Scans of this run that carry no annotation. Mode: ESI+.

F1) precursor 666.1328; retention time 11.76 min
#m/z, Abundance
447.290, 100
621.413, 85
438.288, 77
380.241, 76
409.265, 73
409.769, 71
389.249, 65
448.295, 64
438.787, 58
467.304, 56
525.842, 56
175.132, 56
186.126, 52
505.335, 52
563.382, 49
117.091, 48
496.332, 47
525.339, 44
313.202, 37
233.173, 37
351.222, 37
343.218, 36
390.254, 35
467.809, 35
583.897, 35
622.414, 34
215.142, 34
466.806, 34
648.825, 32
256.154, 32
583.378, 31
380.746, 30
157.119, 30
342.206, 30
662.445, 30
554.371, 29

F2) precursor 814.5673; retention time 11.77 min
#m/z, Abundance
814.568, 100
173.154, 12
185.129, 6
371.236, 6
204.059, 6
115.109, 6
667.766, 6
387.268, 5
127.124, 5
231.200, 5
272.206, 5
662.455, 5
174.155, 5
275.086, 5
319.223, 5
353.326, 5
388.282, 5
175.126, 4
666.750, 4
114.979, 4
245.168, 4
561.389, 4
409.769, 4
735.472, 4
234.168, 4
330.739, 4
347.118, 4
478.213, 4
744.263, 4
485.344, 4
117.086, 4
438.294, 4
812.134, 4

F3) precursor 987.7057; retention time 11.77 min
#m/z, Abundance
737.503, 100
389.247, 89
99.079, 88
447.294, 85
679.459, 85
175.134, 82
854.585, 82
795.531, 77
563.372, 74
244.170, 66
157.119, 64
853.576, 61
621.412, 61
680.470, 57
291.210, 57
117.092, 56
622.404, 54
796.539, 52
233.174, 51
235.157, 49
911.608, 48
157.103, 44
738.500, 44
186.125, 44
970.671, 43
177.125, 41
564.369, 40
197.112, 39
274.200, 31
429.278, 31
987.701, 30
739.515, 30
562.352, 29
215.142, 28
969.642, 28
166.125, 27

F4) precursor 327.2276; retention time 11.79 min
#m/z, Abundance
327.227, 100
215.888, 42
233.897, 26
243.885, 24
230.870, 20
210.884, 19
115.964, 17
261.897, 17
222.861, 17
98.962, 15
192.874, 13
216.887, 13
256.888, 12
325.177, 12
220.869, 11
228.892, 11
217.880, 11
245.873, 11
118.002, 11
227.021, 11
263.893, 11
325.211, 10
184.203, 10
262.909, 10
205.886, 10
135.968, 9
252.818, 9
193.877, 9
201.092, 9
253.903, 9
196.858, 9
221.871, 9
259.195, 9
245.038, 8
233.865, 8
116.967, 8

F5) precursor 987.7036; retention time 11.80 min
#m/z, Abundance
175.135, 100
912.635, 89
117.090, 78
157.103, 63
186.124, 60
505.324, 54
795.534, 54
621.414, 52
796.534, 51
853.595, 49
679.462, 49
854.581, 49
738.504, 46
911.621, 46
206.143, 42
622.412, 38
244.170, 38
563.379, 38
680.469, 37
233.172, 36
273.190, 36
99.079, 34
115.076, 34
159.136, 34
291.216, 33
390.252, 33
313.208, 31
971.676, 29
445.279, 29
737.512, 29
380.786, 28
564.384, 28
302.202, 28
447.287, 27
797.546, 27
215.152, 26

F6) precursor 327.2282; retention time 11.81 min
#m/z, Abundance
327.228, 100
243.884, 37
233.899, 23
325.209, 23
210.886, 23
192.873, 18
263.890, 16
116.970, 16
215.890, 16
118.970, 15
217.885, 14
238.878, 13
158.992, 13
115.963, 13
212.880, 13
261.899, 12
232.862, 12
202.876, 11
204.869, 10
235.892, 9
253.911, 9
239.866, 8
230.863, 8
283.199, 8
146.976, 8
222.867, 8
234.862, 8
148.036, 8
203.891, 8
228.895, 8
217.154, 7
260.865, 7
312.314, 7
234.893, 7
279.176, 7
159.082, 7

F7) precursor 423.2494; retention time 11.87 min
#m/z, Abundance
174.987, 100
158.992, 95
116.973, 81
185.011, 81
160.986, 70
170.993, 69
377.218, 69
173.011, 66
421.230, 64
209.077, 62
143.001, 58
221.056, 56
184.983, 55
321.144, 55
157.037, 53
167.037, 53
178.998, 53
130.997, 51
129.002, 49
195.049, 49
159.031, 48
199.003, 48
183.050, 47
189.005, 47
293.133, 44
341.196, 44
115.962, 41
337.167, 40
107.084, 40
158.045, 39
203.020, 39
207.062, 38
187.046, 37
193.020, 36
197.082, 36
133.975, 35

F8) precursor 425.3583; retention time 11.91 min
#m/z, Abundance
425.357, 100
173.009, 28
283.099, 19
174.993, 19
341.192, 19
237.114, 18
167.037, 18
176.985, 18
156.986, 17
162.971, 17
160.986, 16
101.965, 15
188.037, 12
134.005, 12
125.983, 12
202.993, 12
299.152, 12
245.087, 11
423.246, 11
162.992, 11
218.016, 11
124.059, 11
155.008, 11
225.141, 11
342.206, 11
377.261, 11
414.223, 11
136.992, 10
169.014, 10
171.047, 10
359.209, 10
159.011, 10
168.027, 10
249.118, 10
125.059, 10
142.956, 10

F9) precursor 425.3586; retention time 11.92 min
#m/z, Abundance
425.357, 100
189.004, 21
170.996, 20
227.056, 18
185.009, 18
195.067, 18
171.036, 17
145.000, 17
184.986, 16
167.041, 16
176.981, 16
172.984, 16
186.996, 14
158.991, 14
169.006, 14
181.048, 13
283.109, 13
165.020, 12
307.102, 12
119.960, 11
166.997, 11
261.115, 11
382.320, 11
422.427, 11
210.997, 11
269.122, 11
235.090, 11
147.012, 11
156.983, 11
160.991, 10
199.025, 10
168.034, 10
377.223, 10
205.021, 10
211.017, 10
185.988, 10

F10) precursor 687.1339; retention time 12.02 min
#m/z, Abundance
687.132, 100
685.433, 66
186.125, 19
157.117, 17
496.325, 16
583.395, 15
175.128, 15
438.282, 14
380.241, 13
380.747, 12
612.416, 12
371.237, 12
389.246, 12
87.045, 10
379.755, 10
117.091, 9
133.091, 9
623.463, 9
438.776, 9
554.377, 9
679.459, 9
342.728, 9
661.445, 8
108.084, 8
545.877, 8
632.944, 8
244.170, 8
497.320, 8
166.089, 8
241.998, 8
467.310, 8
409.260, 8
214.133, 8

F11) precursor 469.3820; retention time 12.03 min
#m/z, Abundance
469.386, 100
467.529, 16
199.030, 11
213.046, 10
339.170, 10
161.139, 10
121.105, 9
167.033, 8
187.004, 8
190.007, 8
229.046, 8
189.009, 8
404.966, 8
173.018, 8
123.119, 7
201.032, 7
253.131, 7
199.064, 7
101.981, 7
216.144, 7
235.087, 7
343.189, 7
101.070, 7
243.094, 7
119.959, 7
177.000, 7
185.985, 7
321.240, 7
301.129, 7
327.177, 7
340.167, 7
350.153, 7
215.102, 6
170.993, 6
211.029, 6
271.036, 6

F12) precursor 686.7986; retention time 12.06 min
#m/z, Abundance
686.795, 100
447.288, 22
467.299, 22
554.870, 17
438.799, 15
621.411, 14
525.845, 14
389.245, 13
487.324, 13
429.282, 13
215.143, 13
458.310, 11
331.203, 11
563.373, 11
467.802, 10
409.263, 10
679.459, 10
313.199, 10
234.183, 9
505.329, 9
622.429, 9
583.544, 9
671.937, 8
273.179, 8
468.836, 8
667.780, 8
487.814, 8
321.232, 8
516.841, 8
137.106, 8
342.206, 8
351.718, 8
583.889, 8
327.004, 8
684.470, 8
439.280, 8

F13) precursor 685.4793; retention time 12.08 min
#m/z, Abundance
409.263, 100
679.462, 73
505.334, 72
447.288, 62
389.250, 55
438.290, 50
621.419, 47
351.218, 47
448.294, 45
186.123, 44
175.137, 39
467.299, 39
683.433, 37
661.439, 37
622.422, 37
357.206, 34
555.385, 33
640.913, 32
409.752, 32
496.335, 31
381.256, 31
115.077, 30
583.385, 30
313.192, 30
355.073, 29
487.335, 29
563.367, 29
244.167, 28
496.819, 26
526.338, 25

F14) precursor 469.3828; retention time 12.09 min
#m/z, Abundance
469.381, 100
341.169, 15
185.005, 14
339.179, 12
186.028, 12
169.975, 12
139.045, 11
133.982, 11
426.279, 10
226.033, 10
467.539, 10
187.114, 9
233.025, 9
261.073, 9
297.131, 9
467.425, 9
185.987, 9
205.016, 8
132.994, 8
173.003, 8
292.095, 8
308.919, 8
335.149, 8
357.166, 8
467.269, 8
170.994, 8
275.066, 8
283.111, 8
209.076, 8
341.706, 8
286.043, 8
222.067, 7
259.038, 7
245.069, 7
344.194, 7
454.101, 7

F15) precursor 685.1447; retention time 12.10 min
#m/z, Abundance
117.090, 100
447.289, 88
467.816, 88
679.450, 87
389.250, 86
525.345, 83
409.270, 79
496.330, 68
233.174, 66
438.282, 60
505.330, 58
467.306, 57
506.336, 52
371.239, 50
351.217, 48
564.374, 48
380.753, 46
621.407, 46
448.274, 45
563.372, 44
314.208, 43
380.240, 43
496.832, 42
622.428, 39
115.079, 39
313.191, 39
99.082, 38
429.278, 38
438.787, 38
525.851, 37
445.268, 36
107.968, 36
273.187, 36

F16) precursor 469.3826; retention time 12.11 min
#m/z, Abundance
469.383, 100
340.161, 11
327.281, 9
174.049, 9
183.147, 8
284.100, 8
187.158, 8
209.104, 8
273.144, 8
205.043, 8
213.084, 8
467.547, 8
95.086, 8
196.083, 8
158.994, 7
172.970, 7
245.025, 7
144.985, 7
206.109, 7
183.069, 7
190.133, 7
199.025, 7
467.240, 7
297.148, 7
283.045, 6
326.150, 6
137.882, 6
301.105, 6
350.317, 6
413.224, 6
283.166, 6
299.139, 6
424.255, 6
180.985, 6
332.937, 6
227.977, 6

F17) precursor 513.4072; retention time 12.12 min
#m/z, Abundance
513.410, 100
283.262, 11
131.005, 9
131.085, 8
335.171, 8
159.016, 7
385.287, 7
257.259, 7
484.034, 7
511.541, 7
287.241, 7
327.238, 7
374.728, 7
453.244, 7
184.986, 6
313.129, 6
315.071, 6
159.117, 6
229.151, 6
284.283, 6
185.004, 6
333.147, 6
190.877, 6
284.113, 5
256.260, 5
343.188, 5
408.160, 5
355.200, 5
157.970, 5
328.235, 5
338.151, 5
299.273, 5
187.087, 4
365.782, 4
275.307, 4
255.807, 4

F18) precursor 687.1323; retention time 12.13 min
#m/z, Abundance
687.132, 100
467.804, 13
447.289, 12
157.107, 12
438.280, 12
496.322, 11
313.198, 11
331.212, 11
563.368, 10
685.434, 10
389.241, 9
679.459, 9
621.410, 8
525.346, 8
409.263, 8
467.304, 8
117.089, 7
380.247, 7
505.331, 6
554.872, 6
380.755, 6
175.137, 5
438.787, 5
116.081, 5
273.197, 5
680.464, 5
467.340, 5
652.501, 4
99.077, 4
215.145, 4
448.281, 4
215.172, 4
186.130, 4
371.737, 4
409.764, 4

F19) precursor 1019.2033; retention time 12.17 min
#m/z, Abundance
1019.201, 100
853.562, 16
215.149, 12
157.105, 11
117.087, 10
679.449, 8
796.543, 8
233.170, 8
389.244, 8
331.204, 8
738.505, 7
621.420, 7
1016.731, 7
447.225, 6
194.151, 6
795.549, 6
912.626, 6
303.206, 6
976.499, 6
206.143, 6
244.171, 6
938.631, 6
563.373, 5
99.081, 5
177.120, 5
234.180, 5
541.384, 5
737.497, 5
302.715, 5
505.329, 5
680.449, 5
186.122, 5
329.194, 5
173.117, 4
319.756, 4
448.338, 4

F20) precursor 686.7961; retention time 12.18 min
#m/z, Abundance
686.796, 100
447.294, 12
505.329, 10
380.249, 10
409.268, 9
679.459, 9
389.249, 8
438.287, 8
409.767, 8
117.091, 8
621.415, 7
313.196, 7
496.317, 7
438.790, 7
525.347, 7
563.368, 6
175.129, 6
554.367, 5
467.309, 5
186.126, 5
342.720, 5
496.830, 4
371.239, 4
233.171, 4
410.266, 4
437.284, 4
351.223, 4
466.291, 4
371.742, 4
390.250, 4
408.253, 4
99.083, 3
583.386, 3
255.154, 3
331.203, 3

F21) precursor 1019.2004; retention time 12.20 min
#m/z, Abundance
1019.203, 100
99.077, 11
447.294, 11
157.123, 11
853.553, 9
735.487, 8
793.523, 8
795.544, 8
233.175, 7
186.122, 7
737.500, 7
371.232, 7
687.151, 7
117.089, 7
621.419, 6
157.098, 6
175.138, 6
563.370, 6
206.135, 6
273.194, 6
505.330, 6
389.256, 5
244.157, 5
853.315, 5
854.594, 5
1011.308, 5
115.071, 5
264.172, 5
506.317, 5
680.475, 5
843.570, 5
351.225, 5
118.094, 5
348.274, 5
449.289, 5
159.124, 5

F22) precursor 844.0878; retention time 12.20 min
#m/z, Abundance
844.088, 100
173.156, 13
841.560, 11
841.909, 11
369.250, 9
115.109, 9
503.333, 7
687.147, 6
243.171, 6
689.785, 6
249.200, 6
442.879, 5
496.323, 5
837.686, 5
842.573, 5
411.291, 5
537.506, 5
543.374, 5
525.336, 5
214.147, 5
488.356, 5
678.409, 5
737.507, 5
670.943, 5
361.204, 5
430.286, 5
601.504, 5
820.636, 5
840.502, 5
842.243, 5
203.101, 4
438.772, 4
735.519, 4
746.313, 4
371.273, 4
707.183, 4

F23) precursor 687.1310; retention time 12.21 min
#m/z, Abundance
687.132, 100
447.291, 12
467.308, 9
389.248, 9
505.328, 8
438.287, 7
448.300, 6
409.263, 6
621.410, 6
525.853, 6
117.091, 6
685.433, 5
342.218, 4
99.080, 4
468.305, 4
438.781, 4
563.378, 4
496.324, 4
380.239, 4
390.256, 4
680.452, 4
380.752, 4
175.132, 4
409.772, 4
612.928, 4
497.340, 3
677.443, 3
215.152, 3
313.196, 3
684.463, 3
351.216, 3
352.223, 3
332.220, 3
233.170, 3
387.227, 3
291.216, 3

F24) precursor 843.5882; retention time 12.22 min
#m/z, Abundance
843.589, 100
173.152, 12
841.574, 8
351.237, 8
836.939, 8
344.951, 7
215.088, 7
342.724, 7
789.857, 7
232.089, 7
243.174, 6
214.150, 6
640.417, 6
109.107, 6
437.187, 6
303.268, 5
603.334, 5
446.278, 5
554.875, 5
564.364, 5
582.901, 5
603.412, 5
612.390, 5
795.533, 5
219.100, 5
375.279, 5
575.377, 5
583.905, 5
699.965, 5
786.525, 5
466.296, 5
485.330, 5
565.299, 5
496.822, 5
607.334, 5
784.219, 5

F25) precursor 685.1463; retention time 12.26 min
#m/z, Abundance
447.289, 100
505.334, 84
389.247, 84
563.374, 80
409.768, 75
621.413, 73
496.329, 67
186.124, 66
525.342, 64
679.456, 62
175.133, 60
117.090, 58
438.286, 54
409.266, 49
467.302, 47
438.785, 46
380.742, 43
496.827, 40
468.310, 38
525.845, 37
564.383, 37
380.238, 34
390.252, 33
351.220, 33
429.287, 31
467.806, 29
410.266, 28
554.363, 27
313.200, 26
583.398, 26
273.182, 26
371.242, 25
351.721, 25
545.365, 25
342.221, 25
157.110, 25

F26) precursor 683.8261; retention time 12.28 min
#m/z, Abundance
175.129, 100
447.289, 90
389.247, 69
505.329, 59
563.375, 55
438.287, 53
409.265, 49
496.331, 49
679.455, 49
186.124, 46
554.855, 45
380.243, 42
621.413, 41
371.237, 37
467.811, 35
117.090, 33
467.308, 32
215.139, 31
331.205, 31
554.362, 31
380.746, 30
409.773, 29
343.218, 29
622.423, 28
157.102, 27
662.445, 27
429.783, 25
681.481, 24
302.205, 24
487.329, 24
233.171, 23
438.791, 23
351.219, 23
524.333, 22
583.391, 22
496.822, 21

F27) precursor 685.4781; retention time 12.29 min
#m/z, Abundance
438.282, 100
505.325, 98
447.294, 84
409.267, 80
496.329, 79
389.248, 78
563.374, 73
679.458, 71
467.809, 60
467.305, 59
380.242, 53
525.344, 53
506.329, 51
438.788, 49
351.220, 48
313.200, 47
157.102, 45
621.418, 44
186.123, 43
495.322, 40
525.855, 40
429.282, 37
554.377, 37
448.300, 36
437.278, 36
371.237, 35
409.769, 35
117.089, 34
583.390, 34
233.172, 33
197.116, 33
641.933, 33
466.305, 32
175.132, 32
410.263, 32
387.232, 30

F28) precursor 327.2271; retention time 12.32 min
#m/z, Abundance
327.227, 100
233.899, 27
215.886, 27
325.206, 22
194.870, 16
243.886, 16
116.973, 14
230.880, 14
220.870, 14
228.893, 14
232.867, 12
222.865, 12
202.871, 11
245.881, 11
118.968, 11
261.892, 11
217.886, 10
256.891, 10
263.892, 10
115.963, 9
238.881, 9
219.881, 8
246.905, 8
240.875, 8
235.899, 8
157.100, 8
188.026, 8
284.146, 8
100.077, 8
251.905, 7
175.824, 7
234.894, 7
126.967, 7
231.892, 7
176.064, 7
134.982, 7

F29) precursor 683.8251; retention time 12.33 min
#m/z, Abundance
447.289, 100
679.456, 89
505.328, 66
409.267, 59
467.310, 59
342.218, 53
496.326, 52
117.090, 51
389.244, 50
438.789, 49
351.214, 46
681.453, 44
157.116, 41
380.243, 41
563.372, 41
331.205, 38
438.285, 38
467.807, 36
621.414, 35
302.200, 34
622.421, 33
215.144, 32
313.196, 32
186.124, 31
255.148, 27
495.309, 27
503.305, 26
554.378, 26
561.351, 26
468.324, 26
525.347, 26
497.832, 25
680.448, 25
661.441, 24
176.138, 24
554.874, 24

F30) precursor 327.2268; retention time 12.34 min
#m/z, Abundance
327.227, 100
235.894, 44
215.889, 38
230.860, 33
116.972, 26
115.964, 25
233.901, 23
217.885, 22
192.869, 21
325.211, 20
261.893, 19
220.866, 19
243.881, 18
238.879, 17
221.869, 15
263.889, 14
194.869, 14
228.893, 14
202.866, 13
230.877, 13
216.891, 12
117.958, 12
232.857, 12
157.985, 10
178.873, 10
126.972, 10
204.880, 10
211.887, 9
233.858, 9
99.970, 9
231.863, 9
98.959, 9
240.878, 9
253.912, 9
51.942, 9
200.120, 9

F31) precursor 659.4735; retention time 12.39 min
#m/z, Abundance
591.490, 100
592.493, 41
657.436, 27
593.503, 21
656.459, 20
90.978, 17
365.193, 14
592.650, 13
351.244, 12
292.221, 12
205.102, 11
348.125, 11
131.103, 11
201.159, 11
333.096, 10
289.252, 10
167.105, 10
477.075, 10
134.978, 9
467.335, 9
545.429, 9
593.904, 9
137.125, 9
641.156, 9
657.302, 9
657.221, 8
227.101, 8
333.122, 8
656.936, 8
247.202, 8
376.076, 8
523.446, 8
535.457, 8
542.337, 8
538.464, 7
583.314, 7

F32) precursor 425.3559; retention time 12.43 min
#m/z, Abundance
425.354, 100
184.989, 34
159.001, 30
173.013, 24
189.005, 23
174.991, 20
157.028, 19
160.993, 19
154.996, 18
181.055, 18
148.993, 18
176.986, 18
145.013, 18
115.966, 18
185.009, 18
183.044, 17
159.031, 16
239.057, 16
191.000, 15
169.032, 15
170.993, 15
423.281, 14
130.004, 13
176.008, 13
253.122, 13
237.104, 12
285.119, 12
155.033, 12
290.914, 12
205.018, 12
153.024, 12
116.974, 11
118.986, 11
219.094, 11
271.121, 11
142.972, 11

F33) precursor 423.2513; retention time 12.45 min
#m/z, Abundance
189.007, 100
421.235, 85
185.010, 80
174.989, 75
176.984, 65
173.008, 62
167.034, 53
92.949, 53
158.994, 52
341.192, 52
153.019, 51
227.050, 51
125.066, 45
359.207, 45
170.995, 44
321.146, 44
184.983, 43
163.006, 42
180.987, 42
329.168, 42
181.054, 41
243.085, 40
144.973, 39
199.021, 39
217.057, 39
310.311, 39
187.006, 38
152.009, 37
253.049, 37
160.977, 35
259.108, 35
281.100, 35
227.137, 34
233.068, 34
187.136, 34
339.161, 34

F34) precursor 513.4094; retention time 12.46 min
#m/z, Abundance
513.409, 100
256.263, 26
123.049, 15
283.262, 15
343.216, 13
414.412, 12
116.053, 12
399.115, 11
443.129, 11
315.049, 11
477.162, 10
140.118, 10
289.198, 9
109.078, 9
382.047, 9
185.029, 9
209.078, 9
244.086, 9
279.156, 9
377.229, 9
428.062, 9
166.094, 9
379.174, 8
426.143, 8
187.073, 8
404.926, 8
446.240, 8
258.964, 8
511.257, 8
318.785, 8
248.933, 8
275.228, 8
287.156, 7
185.064, 7
274.269, 7
131.001, 7

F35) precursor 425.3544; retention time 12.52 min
#m/z, Abundance
425.357, 100
174.985, 27
173.013, 23
189.005, 22
167.034, 21
185.010, 18
423.264, 15
176.986, 13
130.983, 13
184.986, 13
156.981, 12
117.015, 11
142.990, 11
157.980, 11
172.038, 11
158.997, 10
342.224, 10
358.199, 10
167.926, 10
191.017, 10
170.065, 10
229.052, 10
201.026, 10
122.976, 9
377.254, 9
155.020, 9
156.022, 9
195.065, 9
199.064, 9
227.042, 9
120.981, 9
200.996, 9
265.142, 9
169.030, 9
192.029, 9
209.069, 9

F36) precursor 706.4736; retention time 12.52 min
#m/z, Abundance
706.480, 100
525.353, 25
313.203, 20
380.228, 18
438.286, 17
389.243, 16
467.807, 16
686.797, 14
163.113, 14
679.451, 14
135.083, 13
343.228, 12
466.287, 12
563.374, 12
505.334, 11
704.465, 10
447.293, 10
564.353, 10
175.131, 9
468.284, 9
497.322, 9
525.408, 9
701.048, 9
82.072, 8
496.315, 8
515.310, 8
554.366, 8
563.497, 8
196.002, 8
603.387, 8
409.273, 8
186.120, 8
273.187, 8
400.263, 8
359.122, 8
669.425, 8

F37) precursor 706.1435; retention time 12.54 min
#m/z, Abundance
706.138, 100
447.281, 25
409.264, 20
686.804, 20
467.301, 19
554.865, 17
439.283, 17
496.319, 17
621.421, 16
607.385, 16
467.806, 16
612.921, 16
117.091, 16
380.251, 15
563.377, 14
563.483, 14
496.823, 14
101.096, 13
140.068, 13
622.406, 12
505.331, 12
186.120, 11
667.709, 11
381.232, 11
670.182, 11
314.200, 11
700.875, 11
380.747, 11
387.252, 11
680.455, 11
564.538, 11
612.890, 11
690.427, 11
157.127, 10
371.978, 10
554.345, 10

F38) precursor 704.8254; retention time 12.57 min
#m/z, Abundance
467.303, 100
583.389, 100
438.288, 80
679.456, 78
186.122, 75
563.374, 71
118.097, 67
525.346, 60
351.224, 60
447.284, 59
389.249, 54
467.791, 53
400.271, 52
390.257, 52
505.318, 52
117.088, 50
380.249, 47
291.234, 47
554.368, 45
99.080, 43
496.315, 43
503.308, 43
611.909, 43
496.829, 42
684.308, 42
137.108, 41
276.952, 40
438.778, 39
166.133, 38
487.326, 38
680.455, 37
157.105, 36
313.196, 36
458.304, 36
678.424, 36
466.798, 35

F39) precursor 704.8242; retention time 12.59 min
#m/z, Abundance
496.333, 100
525.341, 63
409.268, 50
438.281, 45
679.445, 41
467.307, 39
117.091, 36
215.145, 36
505.325, 35
331.211, 35
380.242, 33
389.244, 31
447.290, 29
409.760, 29
439.296, 29
429.268, 28
438.786, 28
487.316, 27
99.077, 26
496.830, 26
468.311, 25
516.863, 24
100.085, 23
524.348, 23
186.123, 21
351.235, 21
429.836, 21
448.301, 21
351.717, 21
342.233, 20
233.183, 20
313.699, 20
438.197, 20
563.364, 20
264.178, 19
244.157, 19

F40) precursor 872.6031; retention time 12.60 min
#m/z, Abundance
872.607, 100
115.110, 10
116.112, 8
272.193, 8
439.275, 7
206.137, 7
671.458, 6
173.154, 6
231.190, 6
681.477, 6
243.174, 6
372.258, 6
425.299, 6
185.133, 6
866.176, 6
273.716, 6
405.286, 6
445.289, 5
175.134, 5
717.410, 5
777.513, 5
174.167, 5
117.093, 5
327.166, 5
870.235, 5
490.325, 5
661.421, 5
864.580, 5
290.250, 4
305.084, 4
329.222, 4
773.556, 4
299.259, 4
369.268, 4
389.245, 4
670.974, 4

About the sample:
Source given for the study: environmental samples
Mass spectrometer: maXis
Preparation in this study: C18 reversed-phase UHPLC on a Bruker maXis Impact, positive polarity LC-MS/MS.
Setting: cave
Material: bacterial isolate
Project: Cave Bacteria Metabolic Profiling
MassIVE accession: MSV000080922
